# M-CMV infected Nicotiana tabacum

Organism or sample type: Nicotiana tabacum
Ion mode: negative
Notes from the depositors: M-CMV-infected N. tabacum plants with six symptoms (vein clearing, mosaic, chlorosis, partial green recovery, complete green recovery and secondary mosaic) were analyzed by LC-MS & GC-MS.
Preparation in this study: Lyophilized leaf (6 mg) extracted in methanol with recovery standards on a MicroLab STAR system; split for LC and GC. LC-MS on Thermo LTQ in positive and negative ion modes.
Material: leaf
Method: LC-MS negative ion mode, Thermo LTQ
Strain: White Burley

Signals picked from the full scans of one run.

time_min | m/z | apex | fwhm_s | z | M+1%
4.38 | 703.4 | 1.1e3 | 2 | 1 | 61
4.38 | 412.4 | 9.0e2 | 4 | - | -
4.38 | 433.1 | 7.6e2 | 3 | - | -
4.38 | 725.7 | 7.4e2 | 3 | 1 | 68
4.38 | 534.7 | 5.7e2 | 7 | - | -
4.39 | 365.0 | 3.2e3 | 1 | 1 | 27
4.39 | 434.7 | 1.7e3 | 2 | - | -
4.39 | 367.2 | 1.5e3 | 3 | - | -
4.39 | 456.9 | 1.0e3 | 3 | 1 | 27
4.40 | 521.4 | 1.9e3 | 6 | 1 | 52
4.40 | 670.5 | 6.6e2 | 3 | - | -
4.40 | 464.7 | 6.4e2 | 5 | - | -
4.40 | 578.9 | 5.0e2 | 6 | - | -
4.40 | 591.2 | 4.9e2 | 6 | - | -
4.41 | 671.6 | 1.8e3 | 2 | 1 | 53
4.41 | 869.3 | 1.4e3 | 2 | 1 | 35
4.41 | 535.3 | 1.1e3 | 2 | - | -
4.41 | 409.4 | 9.7e2 | 2 | - | -
4.41 | 863.3 | 9.6e2 | 2 | 1 | 50
4.41 | 86.3 | 9.6e2 | 3 | - | -
4.41 | 891.3 | 7.9e2 | 3 | - | -
4.41 | 885.2 | 6.8e2 | 3 | 1 | 65
4.41 | 540.0 | 5.2e2 | 2 | - | -
4.41 | 410.4 | 4.8e2 | 5 | - | -
4.42 | 847.3 | 2.2e3 | 2 | 1 | 55
4.42 | 206.3 | 9.9e2 | 7 | - | -
4.42 | 425.3 | 8.2e2 | 3 | - | -
4.42 | 865.5 | 5.6e2 | 2 | - | -
4.42 | 996.9 | 5.0e2 | 4 | - | -
4.43 | 301.1 | 8.3e2 | 2 | 1 | 31
4.43 | 569.3 | 5.2e2 | 10 | - | -
4.43 | 362.3 | 3.2e3 | 2 | 1 | 25
4.43 | 265.0 | 7.2e2 | 6 | - | -
4.43 | 618.5 | 6.5e2 | 2 | - | -
4.43 | 446.3 | 5.5e2 | 11 | - | -
4.43 | 386.5 | 5.4e2 | 5 | - | -
4.43 | 630.6 | 5.2e2 | 4 | - | -
4.43 | 246.1 | 5.0e2 | 16 | - | -
4.43 | 557.1 | 4.9e2 | 6 | - | -
4.43 | 469.0 | 4.7e2 | 4 | - | -
4.43 | 707.0 | 4.6e2 | 9 | - | -
4.44 | 353.3 | 2.8e3 | 2 | 1 | 27
4.44 | 474.2 | 1.2e3 | 2 | - | -
4.44 | 305.2 | 9.7e2 | 6 | - | -
4.44 | 445.3 | 8.5e2 | 2 | - | -
4.44 | 365.2 | 8.3e2 | 5 | - | -
4.44 | 476.3 | 7.5e2 | 3 | - | -
4.44 | 475.2 | 7.3e2 | 2 | - | -
4.44 | 508.0 | 5.1e2 | 10 | - | -
4.44 | 640.7 | 4.7e2 | 4 | - | -
4.45 | 372.9 | 1.3e3 | 4 | - | -
4.45 | 531.3 | 7.6e2 | 7 | - | -
4.45 | 317.3 | 7.5e2 | 3 | - | -
4.45 | 435.0 | 6.7e2 | 3 | - | -
4.45 | 417.1 | 5.8e2 | 8 | - | -
4.45 | 727.1 | 5.6e2 | 3 | - | -
4.45 | 631.2 | 5.4e2 | 5 | - | -
4.45 | 644.7 | 4.8e2 | 4 | - | -
4.45 | 410.9 | 4.8e2 | 6 | - | -
4.46 | 395.1 | 2.4e3 | 3 | 1 | 23
4.46 | 334.7 | 1.0e3 | 6 | - | -
4.46 | 341.0 | 5.8e2 | 7 | - | -
4.46 | 646.9 | 5.5e2 | 9 | - | -
4.46 | 437.1 | 4.6e2 | 5 | - | -
4.47 | 623.4 | 1.3e3 | 3 | 1 | 55
4.47 | 493.3 | 1.1e3 | 3 | 1 | 41
4.47 | 315.0 | 1.0e3 | 24 | - | -
4.47 | 389.0 | 8.6e2 | 5 | - | -
4.47 | 715.0 | 5.3e2 | 4 | - | -
4.47 | 428.9 | 4.9e2 | 7 | - | -
4.47 | 343.1 | 4.7e2 | 7 | - | -
4.47 | 307.3 | 1.5e3 | 2 | - | -
4.47 | 313.4 | 1.3e3 | 2 | - | -
4.47 | 287.1 | 9.2e2 | 5 | - | -
4.47 | 725.4 | 8.8e2 | 7 | - | -
4.47 | 317.8 | 7.9e2 | 8 | - | -
4.47 | 356.3 | 6.8e2 | 4 | - | -
4.47 | 248.1 | 5.1e2 | 7 | - | -
4.47 | 275.1 | 5.0e2 | 10 | - | -
4.47 | 306.4 | 4.9e2 | 5 | - | -
4.48 | 178.3 | 1.9e3 | 6 | - | -
4.48 | 228.3 | 1.3e3 | 12 | - | -
4.48 | 258.5 | 6.8e2 | 12 | - | -
4.48 | 497.3 | 6.1e2 | 7 | - | -
4.48 | 534.9 | 5.9e2 | 6 | - | -
4.48 | 407.3 | 5.6e2 | 3 | - | -
4.48 | 455.1 | 5.4e2 | 4 | - | -
4.48 | 383.1 | 4.7e2 | 13 | - | -
4.48 | 402.1 | 4.6e2 | 12 | - | -
4.49 | 456.4 | 3.8e3 | 2 | 1 | 29
4.49 | 465.4 | 7.9e2 | 7 | - | -
4.49 | 499.0 | 6.9e2 | 4 | - | -
4.49 | 369.0 | 5.7e2 | 6 | - | -
4.49 | 583.9 | 5.6e2 | 5 | - | -
4.49 | 390.2 | 5.2e2 | 10 | - | -
4.50 | 162.1 | 1.2e3 | 74 | - | -
4.50 | 328.5 | 9.3e2 | 3 | - | -
4.50 | 440.4 | 8.1e2 | 7 | - | -
4.50 | 285.3 | 8.1e2 | 7 | - | -
4.50 | 291.1 | 5.7e2 | 5 | - | -
